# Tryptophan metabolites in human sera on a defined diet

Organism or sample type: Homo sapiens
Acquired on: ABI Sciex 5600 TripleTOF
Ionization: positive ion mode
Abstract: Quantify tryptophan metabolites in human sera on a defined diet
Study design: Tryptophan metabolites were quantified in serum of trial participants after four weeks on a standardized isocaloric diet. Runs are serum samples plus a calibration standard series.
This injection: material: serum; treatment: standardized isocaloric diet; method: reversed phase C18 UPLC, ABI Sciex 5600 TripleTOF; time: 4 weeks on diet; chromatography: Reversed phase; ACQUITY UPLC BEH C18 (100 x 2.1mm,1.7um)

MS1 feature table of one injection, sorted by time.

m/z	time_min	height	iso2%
88.020	19.44	5.5e1	-
132.016	19.47	3.3e2	-
138.000	19.47	2.1e2	-
234.007	19.47	2.0e2	-
183.097	19.47	1.8e2	-
245.920	19.47	1.4e2	-
235.194	19.47	1.4e2	-
195.139	19.47	1.2e2	-
81.076	19.47	1.2e2	-
84.951	19.47	8.1e1	-
174.095	19.47	5.8e1	-
126.978	19.51	3.6e2	-
60.990	19.51	1.1e2	-
113.044	19.51	4.8e1	-
150.040	19.55	6.3e1	-
95.961	19.59	6.5e1	-
309.239	19.59	5.4e1	-
83.003	19.59	3.9e1	-
57.938	19.59	2.5e1	-
126.068	19.63	2.0e2	-
149.970	19.74	6.0e1	-
247.924	19.74	5.9e1	-
153.105	19.74	3.2e1	-
181.952	19.82	7.9e1	-
187.980	19.82	7.5e1	-
124.049	19.82	4.1e1	-
60.084	19.82	2.1e1	-
293.889	19.86	3.2e2	-
279.124	19.86	1.7e2	-
464.494	19.86	1.5e2	-
98.068	19.86	3.4e1	-
